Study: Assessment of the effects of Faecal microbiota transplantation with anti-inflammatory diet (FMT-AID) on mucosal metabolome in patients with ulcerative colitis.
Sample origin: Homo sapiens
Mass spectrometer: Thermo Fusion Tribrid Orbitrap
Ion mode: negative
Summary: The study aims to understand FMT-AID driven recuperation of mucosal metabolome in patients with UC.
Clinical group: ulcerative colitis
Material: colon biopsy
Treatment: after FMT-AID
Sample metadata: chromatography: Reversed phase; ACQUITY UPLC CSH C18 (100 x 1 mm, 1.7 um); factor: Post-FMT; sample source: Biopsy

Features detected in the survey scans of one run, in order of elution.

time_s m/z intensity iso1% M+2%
341 115.923 1.9e4 - -
341 421.884 1.5e4 - -
341 259.076 1.3e4 - -
341 112.988 1.2e4 - -
341 311.834 1.1e4 - -
341 232.935 1.0e4 - -
341 466.052 1.0e4 - -
343 176.035 6.7e4 - -
343 249.038 4.9e4 - -
343 127.040 3.7e4 - -
343 146.923 3.4e4 - -
343 143.035 2.6e4 - -
343 342.088 2.1e4 - -
343 208.061 2.1e4 - -
343 497.569 1.5e4 - -
343 137.899 1.3e4 - -
343 163.040 1.3e4 - -
343 147.030 1.3e4 - -
345 529.263 3.0e4 - -
345 251.114 2.7e4 - -
345 428.288 2.5e4 - -
345 229.156 2.3e4 - -
345 105.019 1.0e4 - -
347 197.036 6.5e4 - -
347 219.051 6.3e4 - -
347 136.863 2.7e4 - -
347 330.899 1.2e4 - -
348 75.009 2.7e4 - -
348 314.173 2.1e4 - -
348 251.031 2.0e4 - -
348 188.933 1.7e4 - -
348 329.839 1.6e4 - -
348 232.932 1.5e4 - -
348 208.934 1.2e4 - -
348 423.002 1.1e4 - -
350 258.042 1.9e5 - -
350 549.088 1.5e5 22 -
350 191.057 1.3e5 - -
350 192.030 1.2e5 - -
350 192.050 7.4e4 - -
350 275.032 6.8e4 - -
350 174.020 5.4e4 - -
350 142.051 5.2e4 - -
350 195.811 5.1e4 - -
350 289.980 5.0e4 - -
350 190.057 3.7e4 - -
350 248.013 2.7e4 - -
350 190.059 2.4e4 - -
350 272.977 2.4e4 - -
350 376.067 2.1e4 - -
350 334.977 2.0e4 - -
350 187.061 1.8e4 - -
350 318.983 1.6e4 - -
350 754.302 1.4e4 - -
350 322.141 1.4e4 - -
350 308.954 1.4e4 - -
350 284.162 1.3e4 - -
350 161.894 1.3e4 - -
352 273.002 4.4e4 - -
352 586.285 4.3e4 - -
352 148.044 2.1e4 - -
354 188.035 1.8e5 9 -
354 179.057 1.2e5 - -
354 259.130 7.3e4 - -
354 283.057 6.5e4 - -
354 381.113 1.4e4 - -
355 508.206 9.3e4 - -
355 116.930 5.5e4 - -
355 322.003 4.7e4 - -
355 147.032 3.4e4 - -
355 226.028 3.4e4 - -
355 224.057 2.0e4 - -
355 584.378 1.8e4 - -
355 132.942 1.1e4 - -
357 206.046 1.4e5 - -
357 304.044 3.0e4 - -
357 146.025 2.7e4 - -
357 190.047 2.7e4 - -
357 250.010 1.5e4 - -
357 206.968 1.2e4 - -
357 116.072 1.2e4 - -
359 684.304 1.1e5 36 -
359 258.039 9.9e4 - -
359 298.070 8.8e4 10 -
359 326.026 4.0e4 - -
359 159.032 3.8e4 - -
359 136.863 3.0e4 - -
359 234.041 2.4e4 - -
359 706.286 1.8e4 - -
359 236.057 1.4e4 - -
360 190.054 2.0e5 - -
360 515.284 5.0e4 - -
360 656.364 2.3e4 - -
360 174.056 1.7e4 - -
360 681.286 1.4e4 - -
360 164.836 1.2e4 - -
360 466.053 1.1e4 - -
362 134.866 4.6e4 - -
362 135.902 3.9e4 - -
362 438.075 3.2e4 - -
362 342.167 2.1e4 - -
364 588.111 1.7e5 21 -
364 153.868 3.4e4 - -
364 711.357 1.9e4 - -
364 728.815 1.5e4 - -
364 209.834 1.4e4 - -
364 127.870 1.2e4 - -
366 410.157 1.4e5 18 -
366 484.203 2.6e4 - -
366 472.242 2.0e4 - -
366 612.122 1.4e4 - -
366 131.951 1.3e4 - -
366 311.834 1.2e4 - -
366 139.015 1.2e4 - -
367 138.056 1.7e5 - -
367 281.112 6.7e4 - -
367 227.894 3.4e4 - -
367 182.046 2.9e4 - -
367 213.067 2.1e4 - -
369 215.083 9.9e4 - -
369 607.079 5.3e4 - -
369 477.566 2.9e4 - -
369 256.955 2.2e4 - -
369 336.120 1.9e4 - -
369 660.276 1.9e4 - -
369 333.938 1.2e4 - -
369 247.055 1.1e4 - -
371 529.263 4.8e4 - -
371 146.923 4.2e4 - -
371 171.947 4.0e4 - -
371 135.030 3.7e4 - -
371 197.902 3.7e4 - -
371 136.863 3.4e4 - -
371 524.940 2.4e4 - -
371 207.051 2.1e4 - -
371 232.945 1.4e4 - -
371 182.897 1.3e4 - -
373 371.901 5.5e4 - -
373 180.900 3.8e4 - -
373 315.834 2.7e4 - -
373 990.982 1.8e4 - -
373 136.910 1.8e4 - -
373 267.073 1.1e4 - -
374 276.088 1.4e5 - -
374 219.845 6.4e4 - -
374 215.868 5.4e4 - -
374 227.033 2.8e4 - -
374 701.385 2.0e4 - -
374 439.889 1.5e4 - -
374 346.070 1.4e4 - -
374 344.054 1.2e4 - -
376 357.053 1.1e5 14 -
376 335.891 6.3e4 - -
376 177.903 3.8e4 - -
376 319.076 2.9e4 - -
376 211.088 2.6e4 - -
376 394.891 2.6e4 - -
376 462.068 2.5e4 - -
376 425.041 2.4e4 - -
376 245.075 2.3e4 - -
376 121.904 1.9e4 - -
376 303.045 1.7e4 - -
376 325.042 1.7e4 - -
376 327.859 1.6e4 - -
376 347.024 1.5e4 - -
376 85.946 1.4e4 - -
376 254.926 1.1e4 - -
376 389.069 1.1e4 - -
376 170.046 1.1e4 - -
376 256.847 1.1e4 - -
378 265.851 5.4e4 - -
378 146.961 4.0e4 - -
378 295.140 2.8e4 - -
378 189.077 2.2e4 - -
378 490.818 1.6e4 - -
378 122.894 1.4e4 - -
378 320.886 1.3e4 - -
378 138.987 1.2e4 - -
378 309.102 1.2e4 - -
378 329.849 1.1e4 - -
380 628.057 3.1e4 - -
380 240.903 1.7e4 - -
380 536.823 1.6e4 - -
381 231.932 1.4e5 - -
381 226.966 5.7e4 - -
381 651.312 4.3e4 - -
381 413.205 3.5e4 - -
381 174.887 2.6e4 - -
381 104.928 1.3e4 - -
381 241.900 1.2e4 - -
381 172.868 1.1e4 - -
381 376.087 1.0e4 - -
383 565.049 1.8e5 17 -
383 225.897 1.0e5 - -
383 378.169 8.7e4 - -
383 303.914 6.1e4 22 -
383 763.358 5.1e4 80 -
383 178.978 4.3e4 - -
383 136.863 3.6e4 - -
383 160.976 3.6e4 - -
